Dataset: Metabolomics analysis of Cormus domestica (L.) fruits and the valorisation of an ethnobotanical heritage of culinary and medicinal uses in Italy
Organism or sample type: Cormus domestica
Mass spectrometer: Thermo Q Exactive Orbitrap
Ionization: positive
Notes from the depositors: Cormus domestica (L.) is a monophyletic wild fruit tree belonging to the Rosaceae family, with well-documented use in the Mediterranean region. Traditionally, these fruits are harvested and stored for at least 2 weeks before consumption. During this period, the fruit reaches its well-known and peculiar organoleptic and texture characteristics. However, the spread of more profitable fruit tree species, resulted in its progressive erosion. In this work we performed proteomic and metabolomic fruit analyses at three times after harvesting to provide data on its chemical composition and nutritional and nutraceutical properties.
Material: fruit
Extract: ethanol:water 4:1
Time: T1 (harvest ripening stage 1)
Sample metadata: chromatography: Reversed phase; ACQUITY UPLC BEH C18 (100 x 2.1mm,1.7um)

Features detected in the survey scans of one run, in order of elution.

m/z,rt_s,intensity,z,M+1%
679.5112,450,1.1e6,2,100
365.1930,450,1.3e6,-,-
255.1564,451,1.8e6,1,12
199.1690,451,1.2e6,-,-
341.1204,451,1.7e6,1,15
275.1614,451,1.5e6,1,16
237.1456,452,2.6e6,1,12
223.1300,452,1.9e6,1,12
221.1507,452,1.4e6,-,-
253.1795,452,1.3e6,1,21
320.2945,452,8.3e6,1,21
173.9846,452,2.9e6,-,-
369.1879,453,6.0e6,1,18
187.1326,453,1.1e6,-,-
265.1771,453,4.4e6,1,16
241.1406,453,2.6e6,1,11
199.1299,453,1.6e6,-,-
263.1615,454,3.2e6,1,15
173.9847,454,3.3e6,-,-
181.0493,455,3.6e6,1,11
163.0387,455,3.6e6,1,10
268.1540,455,1.7e6,1,16
241.1769,455,1.0e6,-,-
265.1407,456,1.4e6,-,-
141.1271,456,9.9e5,-,-
281.1721,456,4.8e6,1,14
736.0531,456,1.3e6,2,82
335.1825,457,1.6e6,-,-
758.0350,457,1.5e6,2,103
173.1646,457,1.3e6,-,-
197.1142,457,1.1e6,-,-
173.9847,458,3.1e6,-,-
265.0228,458,1.6e6,-,-
172.1693,458,1.2e6,-,-
261.1458,458,1.0e6,-,-
141.9584,458,2.1e6,-,-
395.1672,459,1.8e6,1,21
221.1144,459,1.0e6,-,-
239.1250,460,2.2e6,-,-
293.1356,460,1.4e6,1,16
228.2319,460,1.0e6,-,-
173.9847,461,3.0e6,-,-
447.2196,461,1.4e6,-,-
814.5770,462,1.3e6,2,79
229.1795,462,3.4e6,1,13
337.1982,462,1.4e6,1,21
232.1904,462,1.1e6,-,-
151.1479,462,4.4e6,1,11
169.1584,462,1.8e6,-,-
215.1639,462,1.7e6,-,-
528.7323,462,1.4e6,3,73
263.1614,464,2.8e6,1,14
233.1508,465,1.3e6,-,-
186.2213,465,2.0e6,1,16
197.1534,466,1.5e6,-,-
239.1613,467,3.4e6,1,13
566.4271,467,1.6e6,3,85
588.4090,467,1.2e6,3,86
244.2268,467,1.1e6,-,-
173.9847,467,3.2e6,-,-
141.9584,467,2.6e6,-,-
223.1690,467,2.4e6,1,13
151.9494,467,2.1e6,-,-
241.1405,467,2.0e6,-,-
265.1771,467,1.4e6,-,-
261.1458,467,1.2e6,-,-
237.1845,469,1.3e6,1,18
277.1771,469,8.2e6,1,15
255.1951,469,3.8e6,1,17
325.1618,469,1.3e6,-,-
139.0543,469,1.2e6,-,-
277.1408,471,3.3e6,1,15
255.1588,471,2.2e6,1,14
604.1216,471,1.1e6,3,101
172.2057,471,1.0e6,-,-
173.9846,471,3.2e6,-,-
278.0277,471,1.7e6,1,13
256.0457,471,1.8e6,-,-
173.9846,472,3.5e6,-,-
267.1928,473,3.9e6,1,15
266.1724,475,5.0e6,1,12
244.1905,475,5.0e6,1,15
226.1798,475,3.3e6,1,14
173.9847,475,3.3e6,-,-
347.3135,476,1.7e6,-,-
195.1351,476,1.0e6,-,-
346.3101,477,6.6e6,-,-
237.1456,477,2.3e6,1,14
249.1846,477,1.5e6,-,-
271.1665,477,1.0e6,-,-
351.1774,477,2.7e6,1,20
202.2162,477,1.6e6,-,-
240.0508,478,1.5e6,-,-
210.9991,478,1.4e6,-,-
367.2088,478,1.1e6,-,-
262.0328,478,2.9e6,1,11
282.2037,478,8.2e6,1,14
247.1301,478,2.2e6,1,16
225.1484,478,1.5e6,-,-
228.1955,479,7.0e6,1,14
250.1774,479,6.3e6,1,14
165.1271,479,1.7e6,-,-
279.0931,479,6.0e6,1,21
301.0750,479,3.4e6,1,22
228.2319,480,1.2e6,-,-
447.2923,480,1.9e6,1,30
295.1878,482,2.4e6,1,16
226.1223,482,2.6e6,-,-
248.1043,482,2.5e6,1,18
281.1721,482,1.4e6,-,-
184.9852,482,1.2e6,-,-
141.9584,483,2.7e6,-,-
194.1513,483,3.4e6,1,10
323.1826,483,1.1e6,-,-
173.9847,484,3.7e6,-,-
223.1691,484,2.2e6,1,13
239.1250,485,6.4e6,1,11
173.9846,485,3.6e6,-,-
383.1673,485,1.6e6,1,16
247.1665,485,1.5e6,-,-
217.1431,486,2.6e6,1,12
245.1509,486,1.9e6,-,-
239.1638,486,1.3e6,-,-
267.1928,486,1.2e6,-,-
261.1458,486,2.0e6,1,18
105.0333,486,2.3e6,-,-
205.0623,486,1.7e6,-,-
346.3100,487,4.6e6,1,22
349.1981,487,1.2e6,-,-
362.3049,487,1.0e6,-,-
181.9787,488,4.8e6,-,-
251.1614,488,2.9e6,1,15
173.9846,488,4.2e6,-,-
291.1563,488,2.1e6,1,16
269.1744,488,1.4e6,-,-
319.1876,489,1.2e6,1,19
348.3257,489,5.5e6,1,27
235.1300,489,1.0e6,-,-
297.1692,490,2.7e6,1,18
319.1512,490,2.6e6,1,17
308.1851,491,1.6e6,1,18
330.1671,491,1.3e6,-,-
367.1723,491,1.3e6,1,19
173.9846,491,3.6e6,-,-
271.1877,492,7.3e6,1,14
253.1406,492,1.5e6,-,-
249.2057,493,1.8e6,1,13
194.1174,493,1.2e6,-,-
173.9846,494,3.7e6,-,-
193.1195,494,1.7e6,-,-
327.0078,494,1.3e6,-,-
425.2141,494,1.1e6,-,-
346.3101,494,5.0e6,1,26
125.9861,494,4.9e6,-,-
348.9897,494,1.9e6,-,-
350.9867,494,1.7e6,-,-
246.2424,494,1.5e6,1,14
329.0048,494,1.1e6,-,-
247.1665,495,1.4e6,-,-
255.1563,495,7.5e6,1,13
171.1377,495,1.5e6,-,-
162.9914,495,1.5e6,-,-
317.1356,496,5.1e6,1,18
237.1456,496,2.4e6,1,12
277.1430,496,1.2e6,-,-
311.1827,496,1.2e6,-,-
197.1506,497,1.6e6,-,-
194.1512,497,1.1e6,-,-
172.1693,497,2.7e6,-,-
141.9584,497,2.7e6,-,-
127.9791,497,1.5e6,-,-
461.2352,497,1.1e6,-,-
173.9846,498,3.8e6,-,-
353.2295,498,2.9e6,1,20
267.1564,498,2.4e6,1,15
409.2192,498,1.4e6,-,-
163.0387,498,1.7e6,-,-
259.0938,498,2.4e6,1,14
249.1822,499,4.9e6,-,-
227.2002,499,3.0e6,1,18
275.1614,499,4.4e6,1,16
253.1795,499,2.6e6,1,19
173.9846,500,4.0e6,-,-
348.3257,500,2.9e6,1,25
162.9914,500,1.5e6,-,-
276.2683,500,4.3e6,1,22
263.1251,500,2.4e6,-,-
181.1220,500,1.4e6,-,-
351.2138,500,1.2e6,1,22
527.3340,500,1.2e6,1,35
173.9847,501,3.7e6,-,-
367.1724,501,1.1e6,-,-
299.1826,502,3.2e6,1,16
346.3101,503,5.4e6,1,25
162.9913,503,1.5e6,-,-
305.2084,503,1.7e6,1,18
185.9744,503,2.0e6,-,-
351.1774,503,1.7e6,1,16
187.1326,503,1.4e6,-,-
311.2193,503,1.1e6,-,-
255.1563,504,6.4e6,1,13
244.2269,504,3.0e6,1,14
191.1792,504,1.4e6,-,-
272.2581,504,1.3e6,-,-
162.9913,504,1.5e6,-,-
201.1482,504,1.4e6,-,-
173.9847,505,3.9e6,-,-
267.1563,505,1.4e6,-,-
307.1877,505,1.9e6,1,17
348.3257,505,3.2e6,1,27
162.9914,506,1.4e6,-,-
249.1459,507,9.5e6,1,13
227.1638,507,3.6e6,1,14
209.1534,507,1.6e6,1,12
153.1271,507,1.2e6,-,-
351.1774,508,2.1e6,1,19
343.2088,508,1.2e6,-,-
173.9847,509,4.1e6,-,-
162.9914,509,1.5e6,-,-
317.1721,510,3.1e6,1,17
277.1793,510,1.6e6,1,19
141.9584,510,2.7e6,-,-
253.1407,511,9.1e6,1,14
173.9847,511,4.0e6,-,-
143.1065,511,3.8e6,1,10
415.2110,511,3.9e6,1,23
432.2375,511,2.1e6,1,28
453.1668,511,1.5e6,1,30
149.0959,511,1.0e6,-,-
348.3257,512,3.8e6,1,24
252.2319,512,3.4e6,1,20
130.9874,512,1.5e6,-,-
307.2241,513,6.1e6,1,18
203.1039,513,1.5e6,-,-
306.2635,513,1.3e6,1,16
181.1220,513,2.7e6,1,11
267.2315,513,1.3e6,1,22
162.9914,513,1.4e6,-,-
245.1146,514,7.7e6,1,15
346.3100,514,6.0e6,1,26
105.0334,514,2.8e6,1,7
167.0702,514,1.3e6,-,-
263.1615,514,1.2e6,-,-
341.1567,516,5.9e6,1,16
305.2084,516,1.2e6,1,18
265.1772,516,1.0e6,-,-
275.1614,517,2.5e6,1,16
253.1795,517,1.8e6,1,16
173.9846,517,3.9e6,-,-
615.4032,517,2.9e6,1,36
637.3849,517,1.5e6,1,42
327.1783,517,1.2e6,2,30
308.1851,517,1.0e6,-,-
337.1042,518,1.1e6,-,-
231.1587,518,2.6e6,1,14
253.1406,519,6.6e6,1,13
281.1720,519,1.0e6,-,-
313.2368,519,1.1e6,-,-
335.2188,519,3.6e6,1,22
129.1271,519,2.8e6,1,9
309.2051,519,1.2e6,-,-
294.2059,519,1.1e6,-,-
299.1614,520,6.0e6,1,16
221.1169,520,2.7e6,1,16
277.1793,520,1.7e6,1,18
217.1794,520,1.2e6,-,-
111.1166,520,4.2e6,1,8
349.1980,520,1.3e6,1,18
118.9788,520,5.0e6,-,-
199.1689,520,4.8e6,1,14
267.1562,520,1.5e6,-,-
164.9842,521,9.6e6,1,2
183.9756,521,2.7e6,-,-
251.1976,521,2.1e6,1,15
173.0780,521,1.2e6,-,-
274.2736,521,2.0e6,1,16
348.3255,522,4.4e6,1,25
173.9845,522,3.6e6,-,-
173.9846,523,3.7e6,-,-
172.1692,523,3.2e6,1,12
194.1512,523,1.2e6,-,-
140.0680,523,1.4e6,-,-
273.1093,524,1.1e6,-,-
162.9913,524,1.5e6,-,-
141.9583,524,2.5e6,-,-
290.2838,524,2.1e6,1,22
317.2083,524,1.3e6,-,-
476.2636,525,8.6e6,1,30
462.2479,525,5.7e6,1,26
444.2374,525,4.7e6,1,30
162.9913,525,1.5e6,-,-
447.2567,525,1.4e6,-,-
499.1631,526,3.8e6,1,25
628.4563,526,1.5e6,1,54
272.2580,526,1.1e6,-,-
119.0851,526,6.4e6,1,11
243.0956,526,5.5e6,2,22
135.0801,526,5.3e6,1,9
867.3704,526,3.8e6,1,52
846.4411,526,3.5e6,1,56
488.3000,526,3.3e6,1,29
281.1380,526,3.2e6,1,19
523.1298,526,2.5e6,1,26
338.2604,526,2.2e6,1,24
505.1801,526,1.9e6,1,29
252.1009,526,1.6e6,-,-
483.1857,526,1.4e6,1,35
236.0877,526,1.4e6,2,22
434.1843,526,1.3e6,2,44
515.1356,526,1.3e6,1,35
227.0821,526,1.3e6,-,-
247.5957,526,1.3e6,2,23
107.0853,526,1.2e6,-,-
299.1486,527,1.4e6,-,-
346.3100,527,8.3e6,1,27
446.2532,527,6.0e6,-,-
125.9860,528,4.3e6,-,-
173.9846,528,4.1e6,-,-
614.4406,528,1.1e6,-,-
228.2318,528,1.0e6,-,-
162.9913,529,1.4e6,-,-
207.1350,530,1.8e6,-,-
227.1638,530,1.2e6,-,-
419.2398,530,1.1e6,1,24
249.1457,530,1.8e6,-,-
348.3256,531,5.6e6,1,26
263.1977,531,1.2e6,-,-
151.0050,531,3.6e6,-,-
318.2787,531,2.5e6,1,22
223.1662,531,1.9e6,-,-
132.9580,531,4.1e6,-,-
335.2187,531,2.2e6,1,20
173.9847,532,3.6e6,-,-
527.3337,532,3.2e6,1,36
295.2264,532,1.2e6,-,-
323.2189,532,3.8e6,1,20
333.2032,532,1.3e6,-,-
231.2458,532,1.2e6,-,-
252.2294,532,6.8e6,1,16
186.2213,532,1.2e6,-,-
296.2193,533,2.7e6,1,17
338.2603,533,1.8e6,1,25
186.1850,533,1.6e6,-,-
212.2370,533,1.4e6,-,-
142.9491,533,4.6e6,-,-
267.1563,533,1.6e6,1,19
228.1957,533,1.3e6,-,-
301.2846,533,1.5e6,-,-
241.1768,534,1.2e6,-,-
361.1980,534,1.3e6,1,27
247.1665,534,1.2e6,-,-
279.1927,534,9.4e6,1,16
271.2264,535,3.2e6,1,18
237.1456,535,1.3e6,-,-
257.2107,535,1.6e6,1,18
265.1770,536,1.9e6,1,16
254.2474,537,5.1e6,1,17
129.0520,537,4.3e6,1,5
141.9583,537,2.2e6,-,-
191.1791,537,1.2e6,-,-
198.1849,537,1.1e6,-,-
249.1821,537,5.6e6,1,15
347.1249,537,1.5e6,1,27
337.2345,537,1.2e6,-,-
299.1615,537,9.9e6,1,18
221.1169,537,3.6e6,1,14
336.2527,537,1.0e6,-,-
294.2060,538,3.3e6,1,20
283.1876,538,1.4e6,-,-
251.1613,538,1.3e6,-,-
338.2603,538,2.1e6,1,26
162.9914,539,1.5e6,-,-
267.1563,539,1.3e6,-,-
149.0959,539,8.2e6,1,11
319.2240,539,6.4e6,1,19
297.2421,539,3.7e6,1,21
289.1790,539,1.1e6,-,-
415.2110,540,1.0e7,1,25
354.2845,540,3.9e6,1,16
453.1667,540,3.8e6,1,27
851.3967,540,2.7e6,1,58
119.0852,540,1.0e6,-,-
359.2399,540,5.5e6,1,22
230.2475,541,6.3e6,1,16
134.9962,541,7.7e6,-,-
90.9765,541,4.7e6,-,-
335.2188,541,2.9e6,1,20
102.1276,542,5.8e6,-,-
88.1119,542,3.2e6,-,-
259.1665,542,1.5e6,-,-
333.2031,542,1.2e6,-,-
269.1719,542,1.3e6,-,-
249.1821,542,6.5e6,1,16
140.0679,542,1.4e6,-,-
191.1791,542,1.2e6,-,-
325.1981,542,2.0e6,-,-
311.1611,542,1.2e6,-,-
318.2787,543,4.9e6,1,24
84.9595,543,9.1e6,-,-
338.2608,543,2.7e6,1,23
